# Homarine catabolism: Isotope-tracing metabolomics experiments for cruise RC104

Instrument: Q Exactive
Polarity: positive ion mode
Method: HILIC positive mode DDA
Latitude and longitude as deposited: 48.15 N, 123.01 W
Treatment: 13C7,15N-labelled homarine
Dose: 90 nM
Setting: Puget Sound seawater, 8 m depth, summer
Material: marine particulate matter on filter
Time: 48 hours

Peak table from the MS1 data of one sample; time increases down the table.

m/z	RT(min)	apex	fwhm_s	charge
289.9580	23.23	2.0e4	24	-
392.2871	23.23	1.1e4	15	-
264.9335	23.23	9.7e3	12	-
215.0865	23.26	3.1e4	42	-
101.0280	23.26	2.2e4	40	-
123.0317	23.26	2.0e4	6	-
550.8116	23.26	1.7e4	7	-
99.9709	23.26	1.6e4	19	-
351.8992	23.26	1.5e4	9	-
170.0269	23.26	1.4e4	48	-
220.9526	23.26	1.2e4	8	-
125.1073	23.26	1.1e4	111	-
550.8242	23.28	1.8e4	9	-
614.7842	23.28	1.4e4	9	-
572.8005	23.28	1.3e4	5	-
508.8340	23.30	1.5e4	6	-
75.0940	23.30	1.0e4	45	-
142.9962	23.30	9.7e3	49	-
250.9328	23.32	1.6e4	7	-
138.9687	23.32	1.3e4	58	-
350.8983	23.34	6.2e4	23	-
141.1385	23.34	2.8e4	38	-
141.9960	23.34	2.4e4	12	-
111.0555	23.34	1.8e4	56	-
180.0728	23.34	1.7e4	21	-
497.8296	23.34	1.6e4	7	-
214.9020	23.34	1.5e4	5	-
213.2814	23.34	1.4e4	15	-
588.8060	23.34	1.4e4	10	-
140.0167	23.36	7.8e4	33	1
139.1228	23.36	7.6e4	229	-
156.1495	23.36	2.7e4	211	-
105.0450	23.36	1.5e4	39	-
103.0506	23.38	7.2e4	27	-
123.0097	23.38	3.9e4	12	-
180.9895	23.38	2.2e4	14	-
124.0968	23.38	2.1e4	9	-
177.9762	23.39	3.0e4	12	-
261.1430	23.39	2.3e4	191	-
112.0620	23.39	1.9e4	52	-
89.0795	23.39	1.7e4	18	-
253.9162	23.41	6.7e4	42	-
276.1953	23.41	4.7e4	5	-
80.9484	23.41	4.1e4	8	-
110.0715	23.41	2.9e4	18	-
300.9041	23.41	2.6e4	11	-
246.9111	23.41	2.2e4	11	-
164.9204	23.41	2.1e4	13	-
162.9621	23.42	2.4e4	7	-
770.3103	23.42	1.7e4	5	-
89.0714	23.42	1.6e4	21	-
94.5440	23.44	5.0e4	6	-
144.1382	23.44	3.9e4	38	-
179.0102	23.44	3.8e4	23	-
304.2477	23.44	2.5e4	10	-
142.0039	23.44	2.5e4	6	-
129.0907	23.44	2.4e4	7	-
95.5459	23.44	2.2e4	16	-
191.9547	23.44	1.8e4	8	-
74.0930	23.44	1.4e4	42	-
106.0865	23.46	3.0e4	70	-
62.8533	23.46	2.0e4	10	-
64.0132	23.46	1.6e4	7	-
215.0884	23.47	5.8e4	67	-
73.5323	23.47	5.7e4	10	-
98.9906	23.47	4.2e4	16	-
214.1090	23.47	3.9e4	7	-
67.0423	23.47	3.0e4	132	-
63.1119	23.47	2.6e4	11	-
286.9280	23.47	2.5e4	11	-
760.7798	23.47	2.4e4	10	-
120.9405	23.47	2.2e4	9	-
64.9866	23.49	3.1e4	6	-
245.9270	23.49	3.1e4	14	-
65.0133	23.49	2.3e4	12	-
88.0955	23.51	6.4e4	499	-
99.5314	23.51	4.8e4	5	-
294.9117	23.51	3.6e4	17	-
60.0644	23.51	2.3e4	15	-
205.9347	23.51	2.3e4	16	-
206.9431	23.54	4.4e4	16	-
266.9287	23.54	4.4e4	22	-
245.0952	23.54	4.4e4	43	-
180.9395	23.54	4.0e4	20	-
528.8537	23.54	3.9e4	5	-
832.3122	23.54	3.4e4	7	-
269.9420	23.54	3.0e4	13	-
637.7805	23.54	2.9e4	6	-
164.9299	23.54	2.6e4	14	-
128.8494	23.54	2.2e4	14	-
80.9803	23.56	5.4e4	10	-
360.8835	23.56	4.9e4	15	-
134.1175	23.56	4.7e4	49	-
480.8472	23.56	3.6e4	13	-
210.0582	23.56	3.6e4	32	-
654.8154	23.56	3.5e4	10	-
885.7951	23.56	2.9e4	5	-
458.8651	23.56	2.6e4	12	-
254.9130	23.57	7.7e4	31	-
187.9471	23.57	4.0e4	15	-
391.2837	23.59	4.6e4	16	-
145.9799	23.59	3.7e4	15	-
163.9962	23.59	3.1e4	22	-
292.8759	23.60	6.6e4	26	-
188.9481	23.60	3.9e4	20	-
253.9315	23.60	3.6e4	5	-
62.9913	23.60	3.1e4	15	-
629.8413	23.60	2.7e4	9	-
168.9595	23.62	6.9e4	15	-
488.8304	23.62	4.1e4	7	-
694.5438	23.62	2.4e4	6	-
126.0775	23.63	4.8e4	26	-
294.9120	23.63	4.7e4	20	-
112.0620	23.63	3.6e4	15	-
749.7985	23.63	3.4e4	4	-
234.0767	23.63	3.3e4	19	-
234.8945	23.64	7.7e4	6	-
128.9357	23.64	7.3e4	32	-
168.9318	23.64	6.8e4	6	-
312.9071	23.64	5.2e4	16	-
64.0132	23.64	3.3e4	7	-
756.8345	23.64	2.7e4	6	-
227.9703	23.66	3.8e4	10	-
64.0196	23.66	3.5e4	18	-
604.8480	23.66	3.4e4	19	-
219.0471	23.66	3.2e4	6	-
396.8652	23.68	5.5e4	36	-
374.8831	23.68	4.3e4	13	-
123.6998	23.69	3.3e4	18	-
531.8171	23.71	7.4e4	17	-
508.8345	23.71	6.0e4	24	-
546.7930	23.72	6.8e4	19	-
550.8367	23.72	6.3e4	13	-
724.8147	23.72	4.8e4	11	-
86.0843	23.72	4.3e4	27	-
677.8134	23.72	4.0e4	8	-
84.9641	23.72	3.9e4	19	-
854.7894	23.72	3.1e4	5	-
100.1124	23.74	6.4e4	6	-
372.8928	23.74	6.1e4	30	-
159.0302	23.74	6.0e4	30	-
561.8252	23.74	4.7e4	9	-
694.5438	23.74	3.2e4	5	-
572.8057	23.75	4.1e4	18	-
477.8400	23.77	6.0e4	14	-
186.9563	23.77	3.9e4	10	-
93.0218	23.77	3.6e4	22	-
895.7831	23.78	4.7e4	5	-
73.5323	23.78	4.4e4	5	-
128.9716	23.79	7.2e4	17	-
839.7957	23.79	4.5e4	6	-
123.6765	23.79	3.7e4	4	-
242.9138	23.81	6.2e4	39	-
588.8705	23.81	5.0e4	27	-
739.8143	23.81	4.6e4	7	-
455.8450	23.81	4.3e4	6	-
64.9866	23.82	7.1e4	22	-
418.8471	23.82	6.4e4	42	-
686.8312	23.82	5.1e4	9	-
90.0918	23.84	7.7e4	19	-
532.8129	23.84	6.3e4	7	-
112.0953	23.85	6.8e4	36	-
549.3662	23.87	7.2e4	17	-
677.8138	23.87	5.7e4	8	-
864.8159	23.87	5.5e4	4	-
336.8977	23.87	5.0e4	37	-
252.0451	23.87	3.9e4	6	-
62.9733	23.87	3.3e4	35	-
826.7385	23.88	6.9e4	18	-
128.9733	23.88	6.6e4	23	-
116.1071	23.90	7.4e4	87	-
83.0380	23.91	7.7e4	5	-
895.7831	23.91	6.8e4	7	-
538.3753	23.91	6.0e4	10	-
169.5151	23.91	4.9e4	8	-
211.9516	23.93	6.6e4	35	-
735.8069	23.93	5.6e4	14	-
102.0916	23.93	5.2e4	32	-
357.9079	23.93	4.5e4	6	-
233.9892	23.94	7.4e4	21	-
770.8122	23.94	4.8e4	21	-
62.8534	23.94	4.2e4	24	-
63.1118	23.94	3.8e4	10	-
215.0875	23.96	7.4e4	13	-
823.7956	23.96	6.3e4	16	-
624.3297	23.96	5.3e4	8	-
123.7012	23.96	4.0e4	9	-
656.8003	23.97	7.3e4	5	-
128.8493	23.97	7.0e4	33	-
546.7920	23.97	5.0e4	7	-
99.5315	23.97	4.6e4	22	-
118.0350	24.00	7.8e4	34	-
538.8758	24.00	7.1e4	4	-
216.0935	24.00	6.3e4	41	-
655.3301	24.00	5.7e4	13	-
508.8359	24.00	4.8e4	6	-
114.5586	24.01	5.7e4	10	-
252.0452	24.01	4.3e4	8	-
145.0971	24.03	6.5e4	16	-
292.8820	24.04	6.3e4	25	-
480.8208	24.04	6.3e4	6	-
212.0737	24.04	5.8e4	48	-
198.1851	24.04	5.8e4	11	-
531.8314	24.06	5.8e4	17	-
611.3662	24.06	5.0e4	7	-
605.7926	24.07	4.1e4	6	-
524.8206	24.08	7.7e4	21	-
608.7769	24.08	6.0e4	12	-
870.7028	24.08	4.5e4	11	-
106.0459	24.08	4.1e4	7	-
754.7836	24.10	5.8e4	5	-
219.0472	24.10	5.1e4	14	-
62.8533	24.10	4.5e4	5	-
656.8334	24.11	6.5e4	15	-
145.9798	24.11	6.0e4	8	-
444.8538	24.13	6.3e4	13	-
62.9916	24.13	4.9e4	33	-
129.0571	24.14	6.0e4	26	-
65.0135	24.14	5.0e4	12	-
253.9315	24.15	6.1e4	28	-
739.3126	24.15	5.2e4	9	-
895.7845	24.17	5.3e4	5	-
118.0350	24.17	4.7e4	6	-
454.8328	24.18	7.3e4	6	-
756.8173	24.18	6.7e4	8	-
186.9179	24.20	7.4e4	26	-
122.9455	24.20	5.5e4	18	-
736.8377	24.20	5.4e4	7	-
683.3272	24.21	7.0e4	9	-
145.0971	24.21	6.7e4	10	-
124.0439	24.21	4.5e4	8	-
662.8155	24.23	6.6e4	17	-
125.0710	24.23	6.1e4	22	-
180.9637	24.23	5.0e4	7	-
253.9163	24.23	4.5e4	5	-
447.3477	24.24	6.0e4	17	-
211.9516	24.24	5.7e4	7	-
692.7847	24.24	4.8e4	8	-
129.0570	24.26	6.8e4	8	-
507.3755	24.26	6.4e4	11	-
128.9137	24.26	4.7e4	10	-
767.8077	24.27	7.5e4	12	-
620.8225	24.27	6.8e4	17	-
659.7768	24.27	6.1e4	8	-
583.8101	24.27	6.0e4	17	-
142.0516	24.27	5.4e4	9	-
99.5315	24.30	7.3e4	13	-
102.0222	24.30	6.6e4	15	-
697.8221	24.30	4.8e4	7	-
254.9322	24.31	5.4e4	8	-
100.1124	24.31	5.2e4	5	-
216.0952	24.33	6.9e4	18	-
525.8984	24.33	4.9e4	10	-
116.1072	24.33	4.4e4	6	-
129.0901	24.34	6.2e4	8	-
123.6803	24.34	5.9e4	13	-
160.9646	24.34	5.5e4	8	-
382.8664	24.35	7.2e4	31	-
334.8649	24.35	6.7e4	40	-
254.9130	24.35	6.3e4	6	-
145.9800	24.35	5.9e4	10	-
830.7793	24.37	7.2e4	9	-
440.8294	24.37	5.5e4	6	-
75.1004	24.37	5.5e4	14	-
895.7832	24.38	6.4e4	15	-
754.7852	24.39	5.7e4	7	-
88.0955	24.39	5.4e4	6	-
219.0473	24.39	4.8e4	10	-
128.9818	24.41	7.4e4	6	-
781.3031	24.41	7.0e4	24	-
554.8146	24.41	5.8e4	19	-
757.7902	24.41	4.1e4	5	-
100.1124	24.42	6.2e4	6	-
186.9179	24.43	7.5e4	6	-
102.0917	24.43	6.8e4	5	-
572.8192	24.43	6.3e4	8	-
128.8762	24.45	7.6e4	14	-
666.3210	24.46	5.5e4	7	-
538.8761	24.47	7.3e4	10	-
725.8162	24.47	6.0e4	9	-
62.9731	24.47	6.0e4	28	-
123.0071	24.49	6.7e4	10	-
128.8771	24.49	6.2e4	7	-
567.8427	24.50	7.3e4	6	-
625.7880	24.50	6.2e4	6	-
442.8621	24.50	5.2e4	13	-
589.8246	24.51	7.5e4	13	-
518.3665	24.51	7.0e4	5	-
488.8405	24.51	6.1e4	6	-
623.3596	24.53	6.8e4	15	-
399.8730	24.54	6.2e4	4	-
692.7850	24.55	5.6e4	8	-
128.9929	24.55	5.3e4	9	-
123.6592	24.57	5.9e4	15	-
830.7795	24.57	5.5e4	6	-
214.9399	24.58	7.6e4	26	-
80.9543	24.58	6.9e4	40	-
740.8145	24.58	6.4e4	8	-
704.8066	24.58	6.4e4	8	-
707.3418	24.58	6.3e4	14	-
124.0040	24.58	6.3e4	10	-
372.8927	24.58	4.6e4	11	-
212.0739	24.60	6.0e4	5	-
608.7765	24.60	4.4e4	7	-
821.3222	24.62	7.1e4	12	-
870.7028	24.62	6.5e4	15	-
531.8314	24.64	7.1e4	16	-
798.3078	24.64	6.0e4	11	-
677.3129	24.67	7.3e4	9	-
518.3662	24.67	7.2e4	8	-
128.8497	24.67	7.2e4	14	-
684.7963	24.67	4.4e4	6	-
62.8533	24.70	5.3e4	10	-
278.1012	24.72	7.5e4	21	-
582.3388	24.72	6.4e4	11	-
624.3299	24.72	6.3e4	4	-
124.0871	24.73	6.6e4	8	-
379.9161	24.75	6.9e4	9	-
125.0711	24.75	5.8e4	9	-
129.0572	24.76	7.1e4	12	-
80.9543	24.76	6.2e4	6	-
554.8146	24.77	7.5e4	18	-
399.8733	24.77	6.8e4	7	-
77.0392	24.77	4.1e4	13	-
865.7856	24.79	6.4e4	6	-
123.6618	24.79	5.7e4	10	-
104.0709	24.80	6.4e4	15	-
122.0965	24.82	7.3e4	6	-
676.3424	24.82	4.8e4	13	-
762.7650	24.85	6.1e4	5	-
834.2844	24.86	7.2e4	7	-
414.8498	24.87	6.6e4	8	-
63.1119	24.87	5.9e4	7	-
83.0393	24.89	5.8e4	6	-
625.7878	24.92	6.7e4	8	-
